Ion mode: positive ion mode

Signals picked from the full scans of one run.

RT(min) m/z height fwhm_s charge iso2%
15.10 670.559 1.4e1 4 - -
15.10 147.956 1.1e1 3 - -
15.10 149.024 1.1e1 6 - -
15.10 102.514 1.1e1 3 - -
15.10 626.477 1.0e1 4 - -
15.11 453.756 4.1e1 6 - -
15.11 167.986 2.9e1 3 - -
15.11 563.498 1.7e1 3 - -
15.11 927.154 1.6e1 6 - -
15.11 672.585 1.5e1 4 - -
15.12 578.517 2.9e1 6 - -
15.12 650.589 2.1e1 4 - -
15.12 131.535 1.2e1 9 - -
15.12 501.311 1.0e1 7 - -
15.13 536.471 4.1e1 6 - -
15.13 138.983 3.7e1 10 - -
15.13 554.525 3.3e1 9 - -
15.13 658.577 2.7e1 6 - -
15.14 284.899 4.4e1 6 - -
15.14 598.401 2.7e1 6 - -
15.14 636.583 2.6e1 6 - -
15.14 496.460 2.3e1 4 - -
15.14 244.875 2.2e1 4 - -
15.14 615.514 1.6e1 7 - -
15.14 504.426 1.3e1 8 - -
15.14 639.598 1.0e1 4 - -
15.14 247.866 1.0e1 5 - -
15.14 687.604 1.0e1 4 - -
15.15 508.451 3.3e1 7 - -
15.15 606.543 3.0e1 5 - -
15.15 100.962 2.8e1 18 - -
15.15 735.412 2.6e1 4 - -
15.15 102.134 1.2e1 7 - -
15.15 215.114 9.6e0 6 - -
15.15 101.014 4.3e1 31 - -
15.15 548.482 3.3e1 8 - -
15.15 622.577 3.1e1 7 - -
15.15 644.560 3.0e1 3 - -
15.15 286.895 2.4e1 4 - -
15.15 554.387 2.3e1 7 - -
15.15 110.023 2.1e1 19 - -
15.15 575.489 1.9e1 5 - -
15.15 509.464 1.6e1 4 - -
15.15 611.592 1.5e1 5 - -
15.15 185.983 1.4e1 13 - -
15.15 447.227 1.1e1 3 - -
15.15 483.448 1.1e1 6 - -
15.16 510.465 4.1e1 6 - -
15.16 256.906 2.7e1 7 - -
15.16 114.023 2.6e1 4 - -
15.16 541.161 2.2e1 8 - -
15.16 113.969 2.2e1 9 - -
15.16 481.431 9.1e0 4 - -
15.17 496.450 3.6e1 8 - -
15.17 510.366 3.1e1 5 - -
15.17 156.994 2.7e1 4 - -
15.17 241.877 1.8e1 4 - -
15.17 541.520 1.6e1 4 - -
15.17 591.528 1.6e1 5 - -
15.18 515.323 4.3e1 6 - -
15.18 636.591 3.2e1 8 - -
15.18 534.462 3.0e1 5 - -
15.18 506.428 2.1e1 7 - -
15.18 482.441 2.0e1 20 - -
15.18 672.567 1.8e1 4 - -
15.18 579.529 1.5e1 6 - -
15.18 111.752 8.1e0 6 - -
15.19 284.896 4.3e1 5 - -
15.19 551.490 2.5e1 5 - -
15.20 582.556 2.9e1 6 - -
15.20 602.523 2.5e1 7 - -
15.20 650.597 2.4e1 7 - -
15.20 167.988 2.0e1 9 - -
15.20 552.509 3.6e1 12 1 -
15.20 540.507 3.5e1 8 - -
15.20 582.545 2.9e1 5 - -
15.20 708.568 1.0e1 5 - -
15.21 165.991 4.8e1 13 - -
15.21 589.502 2.1e1 4 - -
15.21 338.328 1.7e1 4 - -
15.21 124.970 1.5e1 7 - -
15.21 101.968 1.4e1 10 - -
15.21 207.018 1.2e1 5 - -
15.22 471.288 4.5e1 4 - -
15.22 515.318 4.5e1 6 - -
15.22 618.539 3.0e1 4 - -
15.22 581.529 2.7e1 6 - -
15.22 413.242 2.5e1 4 - -
15.22 633.567 1.7e1 10 - -
15.22 466.340 1.6e1 4 - -
15.22 928.148 1.2e1 6 - -
15.22 149.028 1.1e1 4 - -
15.22 458.448 6.1e0 3 - -
15.23 536.480 4.3e1 18 - -
15.23 549.491 2.2e1 5 - -
15.23 256.912 2.0e1 3 - -
15.23 478.402 1.1e1 3 - -
15.23 215.879 8.1e0 4 - -
15.24 620.557 3.3e1 4 - -
15.24 546.459 2.6e1 9 - -
15.24 113.519 1.7e1 17 - -
15.25 182.961 5.1e1 11 - -
15.25 605.536 2.5e1 6 - -
15.25 678.639 1.9e1 4 - -
15.25 577.494 1.6e1 6 - -
15.25 182.189 1.1e1 9 - -
15.25 393.291 8.1e0 4 - -
15.26 528.510 1.4e1 4 - -
15.26 640.524 1.3e1 6 - -
15.26 758.496 1.2e1 3 - -
15.26 111.837 1.1e1 6 - -
15.26 154.965 1.0e1 12 - -
15.26 563.491 2.5e1 4 - -
15.26 561.474 1.9e1 7 - -
15.26 156.991 1.8e1 6 - -
15.26 103.965 1.4e1 7 - -
15.26 521.451 1.3e1 4 - -
15.26 110.929 1.0e1 5 - -
15.27 594.542 4.2e1 12 - -
15.27 539.501 2.1e1 5 - -
15.27 672.576 1.8e1 3 - -
15.28 634.574 4.2e1 2 - -
15.28 605.527 1.9e1 5 - -
15.28 291.877 1.4e1 3 - -
15.29 680.633 2.1e1 5 - -
15.29 645.556 1.7e1 4 - -
15.29 928.168 9.1e0 3 - -
15.30 534.467 3.7e1 3 - -
15.30 512.470 3.3e1 9 - -
15.30 652.612 2.5e1 9 - -
15.30 591.525 2.3e1 4 - -
15.30 484.448 2.0e1 3 - -
15.30 586.483 1.9e1 5 - -
15.30 661.607 1.8e1 5 - -
15.30 704.644 1.2e1 4 - -
15.31 648.587 3.4e1 11 - -
15.31 658.565 2.2e1 3 - -
15.31 113.520 1.7e1 3 - -
15.31 147.948 1.1e1 3 - -
15.31 453.756 4.6e1 11 - -
15.31 526.496 3.7e1 10 - -
15.31 623.571 2.3e1 6 - -
15.31 614.512 2.2e1 5 - -
15.31 567.534 1.9e1 8 - -
15.31 603.360 1.8e1 5 - -
15.31 470.439 1.4e1 3 - -
15.31 241.886 1.2e1 6 - -
15.31 285.894 1.2e1 6 - -
15.32 223.983 4.5e1 19 - -
15.32 103.961 2.1e1 2 - -
15.32 110.020 2.1e1 10 - -
15.32 113.963 1.4e1 4 - -
15.33 540.505 4.4e1 5 - -
15.33 114.018 3.1e1 15 - -
15.33 623.583 2.6e1 8 - -
15.33 498.471 2.5e1 11 - -
15.33 609.574 2.4e1 5 - -
15.33 637.585 2.3e1 8 - -
15.33 700.608 1.5e1 5 - -
15.34 538.495 5.3e1 9 - -
15.34 508.453 3.6e1 3 - -
15.34 510.464 3.1e1 4 - -
15.34 559.091 2.9e1 5 - -
15.34 660.579 2.7e1 4 - -
15.34 688.602 2.2e1 3 - -
15.34 560.088 2.2e1 4 - -
15.34 665.636 1.0e1 5 - -
15.35 620.568 5.2e1 3 - -
15.35 142.991 4.7e1 26 - -
15.35 284.897 4.2e1 7 - -
15.35 610.584 3.2e1 7 - -
15.35 549.469 2.6e1 10 - -
15.35 117.962 2.4e1 11 - -
15.35 579.531 2.1e1 3 - -
15.35 551.492 2.1e1 5 - -
15.35 584.465 2.0e1 4 - -
15.35 555.518 2.0e1 4 - -
15.35 518.437 2.0e1 8 - -
15.35 927.142 1.7e1 8 - -
15.35 521.456 1.2e1 3 - -
15.35 124.966 9.1e0 3 - -
15.36 622.579 4.4e1 12 - -
15.36 522.454 4.1e1 6 - -
15.36 484.458 1.9e1 6 - -
15.36 470.448 1.4e1 4 - -
15.36 580.543 4.8e1 4 - -
15.36 581.523 3.0e1 6 - -
15.36 644.546 2.7e1 4 - -
15.37 610.570 4.0e1 5 1 -
15.37 554.525 3.9e1 7 - -
15.37 702.616 2.1e1 9 - -
15.37 661.595 2.0e1 3 - -
15.37 583.558 1.4e1 5 - -
15.37 454.398 1.4e1 7 - -
15.37 472.454 1.1e1 5 - -
15.38 524.478 4.9e1 17 - -
15.38 453.748 3.7e1 12 - -
15.38 593.226 3.5e1 6 - -
15.38 450.340 2.9e1 7 - -
15.38 621.559 2.8e1 5 - -
15.38 596.583 2.4e1 5 - -
15.38 927.160 2.3e1 6 - -
15.38 563.476 2.2e1 4 - -
15.38 456.424 1.3e1 6 - -
15.39 608.563 4.9e1 5 - -
15.39 560.481 3.0e1 10 - -
15.39 138.983 2.2e1 6 - -
15.39 668.554 2.0e1 4 - -
15.39 603.489 1.9e1 3 - -
15.39 569.539 1.7e1 4 - -
15.39 428.265 1.6e1 3 - -
15.39 559.474 1.5e1 4 - -
15.39 528.507 1.4e1 5 - -
15.39 101.969 1.3e1 6 - -
15.39 185.983 1.2e1 6 - -
15.40 144.985 5.4e1 19 - -
15.40 630.542 2.6e1 5 - -
15.40 284.905 2.6e1 5 - -
15.40 688.613 2.1e1 4 - -
15.40 559.348 2.0e1 4 - -
15.40 541.162 1.4e1 5 - -
15.40 673.573 1.4e1 6 - -
15.40 185.108 1.3e1 4 - -
15.41 588.500 3.0e1 6 - -
15.41 678.624 2.8e1 4 - -
15.41 633.563 2.4e1 11 - -
15.41 215.124 1.6e1 9 - -
15.41 399.283 1.3e1 7 - -
15.41 186.147 1.3e1 4 - -
15.42 594.549 5.2e1 6 - -
15.42 574.499 4.7e1 4 - -
15.42 538.499 4.2e1 5 - -
15.42 146.984 3.0e1 12 - -
15.42 600.494 2.7e1 5 - -
15.42 505.213 2.1e1 7 - -
15.42 705.662 1.0e1 4 - -
15.42 590.520 4.5e1 8 - -
15.42 698.596 1.6e1 5 - -
15.42 626.492 1.3e1 7 - -
15.43 482.442 2.4e1 7 - -
15.43 147.955 1.3e1 5 - -
15.44 510.465 3.7e1 2 - -
15.44 534.465 3.1e1 7 - -
15.44 621.564 3.0e1 6 - -
15.44 591.511 3.0e1 3 - -
15.44 494.422 2.6e1 5 - -
15.44 338.326 1.6e1 5 - -
15.44 102.133 1.6e1 10 - -
15.44 556.428 1.3e1 4 - -
15.44 102.512 6.5e0 5 - -
15.45 660.588 2.8e1 3 - -
15.45 637.586 2.4e1 6 - -
15.45 103.964 1.9e1 11 - -
15.46 638.607 3.2e1 7 - -
15.46 682.586 1.0e1 5 - -
15.47 548.473 4.5e1 16 - -
15.47 632.554 3.8e1 6 - -
15.47 650.600 3.5e1 5 - -
15.47 496.444 3.1e1 5 - -
15.47 520.447 3.0e1 4 - -
15.47 611.569 2.3e1 7 - -
15.47 628.513 2.1e1 3 - -
15.47 573.486 1.5e1 5 - -
15.47 556.522 2.1e1 3 - -
15.47 470.424 1.2e1 5 - -
15.48 538.491 5.3e1 8 - -
15.48 526.488 5.2e1 11 - -
15.48 511.469 2.3e1 3 - -
15.48 558.462 2.2e1 5 - -
15.48 136.024 1.2e1 8 - -
15.48 465.225 9.1e0 5 - -
15.48 113.973 8.1e0 4 - -
15.49 593.533 2.9e1 13 - -
15.49 508.239 1.6e1 3 - -
15.50 620.554 5.5e1 8 - -
15.50 506.433 2.1e1 5 - -
15.50 732.694 1.1e1 4 - -
15.51 636.596 4.9e1 6 - -
15.51 144.981 4.8e1 6 - -
15.51 522.460 4.1e1 4 - -
15.51 508.445 3.1e1 4 - -
15.51 631.554 2.4e1 6 - -
15.51 686.597 2.4e1 4 - -
15.51 553.499 2.0e1 3 - -
15.51 102.509 1.1e1 4 - -
15.52 576.505 5.0e1 15 - -
15.52 562.481 5.0e1 3 - -
15.52 664.616 3.3e1 11 - -
15.52 684.583 1.7e1 8 - -
15.52 689.622 1.3e1 3 - -
15.53 604.532 4.9e1 11 1 -
15.53 534.467 3.9e1 2 - -
15.53 607.554 3.1e1 3 - -
15.53 539.497 2.8e1 7 - -
15.53 484.453 2.6e1 6 - -
15.53 241.880 1.4e1 6 - -
15.53 596.566 5.2e1 10 - -
15.53 536.481 4.7e1 4 - -
15.53 593.544 3.0e1 8 - -
15.53 586.492 2.9e1 4 - -
15.53 692.643 2.9e1 4 - -
15.54 482.436 2.6e1 5 - -
15.54 665.628 2.3e1 4 - -
15.54 584.524 2.1e1 5 - -
15.55 588.510 4.5e1 4 - -
15.55 560.474 4.1e1 37 1 -
15.55 565.493 2.6e1 3 - -
15.55 677.610 1.9e1 7 - -
15.56 563.491 2.7e1 9 - -
15.56 553.514 2.6e1 3 - -
15.56 649.576 2.3e1 5 - -
15.56 699.592 1.5e1 3 - -
15.56 541.152 1.1e1 3 - -
15.57 226.947 1.4e1 3 - -
15.58 550.487 5.7e1 12 - -
15.58 582.553 4.0e1 11 - -
15.58 441.276 2.1e1 3 - -
15.58 102.132 1.6e1 9 - -
15.58 559.335 1.2e1 8 - -
15.58 652.609 3.3e1 6 - -
15.58 512.480 3.2e1 18 1 -
15.58 678.631 2.9e1 4 - -
15.58 605.531 2.8e1 3 - -
15.58 313.250 2.5e1 3 - -
15.58 716.637 2.2e1 7 - -
15.58 691.637 1.7e1 7 - -
15.58 167.986 1.6e1 3 - -
15.58 545.432 1.3e1 6 - -
15.59 630.547 3.8e1 10 - -
15.59 658.567 3.4e1 8 - -
15.59 644.552 3.2e1 4 - -
15.59 586.484 2.6e1 6 - -
15.59 523.476 2.3e1 7 - -
15.59 492.424 1.9e1 4 - -
15.59 717.655 1.1e1 6 - -
15.59 182.185 1.0e1 4 - -
15.60 603.514 3.2e1 5 - -
15.60 672.583 3.0e1 6 - -
15.60 631.533 1.9e1 5 - -
15.60 521.442 1.9e1 5 - -
15.60 499.463 1.0e1 3 - -
15.61 674.607 3.1e1 4 - -
15.61 549.491 2.6e1 8 - -
15.61 124.968 1.3e1 7 - -
15.61 718.641 1.3e1 5 - -
15.61 603.366 1.1e1 6 - -
15.61 454.416 1.0e1 6 - -
15.61 355.269 7.5e0 4 - -
15.62 622.569 4.6e1 6 - -
15.62 610.571 4.3e1 3 - -
15.62 115.967 3.2e1 5 - -
15.62 588.498 3.2e1 2 - -
15.62 223.986 3.1e1 9 - -
15.62 532.451 2.7e1 5 - -
15.62 629.513 2.1e1 5 - -
15.62 535.461 2.1e1 3 - -
15.62 443.306 1.8e1 4 - -
15.62 504.414 1.6e1 6 - -
15.62 544.426 1.5e1 3 - -
15.63 647.572 3.1e1 10 - -
15.63 595.543 2.8e1 3 - -
15.63 142.990 2.7e1 4 - -
15.63 546.452 2.5e1 6 - -
15.63 661.605 2.2e1 5 - -
15.63 484.454 1.9e1 5 - -
15.63 530.432 1.5e1 3 - -
15.63 731.654 1.2e1 4 - -
15.63 683.579 1.2e1 3 - -
15.64 648.583 4.8e1 17 - -
15.64 652.622 3.4e1 8 - -
15.64 565.502 3.1e1 4 - -
15.64 617.380 2.6e1 3 - -
15.64 659.574 2.3e1 7 - -
15.64 702.633 2.1e1 4 - -
15.64 700.619 2.0e1 5 - -
15.64 468.404 1.5e1 4 - -
15.64 675.626 1.5e1 6 - -
15.64 722.717 7.4e0 6 - -
15.64 562.490 5.0e1 8 - -
15.64 570.560 2.6e1 3 - -
15.64 471.306 1.9e1 3 - -
15.64 138.978 1.5e1 7 - -
15.64 114.015 1.5e1 3 - -
15.65 664.620 4.4e1 7 - -
15.65 639.591 1.9e1 6 - -
15.66 646.570 5.0e1 6 - -
15.66 494.430 2.8e1 6 - -
15.66 284.900 2.4e1 3 - -
15.67 522.464 4.2e1 12 - -
15.67 800.451 3.2e1 4 - -
15.67 651.630 2.7e1 5 - -
15.67 563.497 2.5e1 2 - -
15.67 103.960 1.8e1 5 - -
15.67 102.134 1.7e1 14 - -
15.68 553.517 3.3e1 4 - -
15.68 498.462 2.9e1 6 - -
15.68 716.657 2.5e1 6 - -
15.68 215.126 1.8e1 6 - -
15.68 618.358 1.6e1 5 - -
15.68 509.436 1.5e1 4 - -
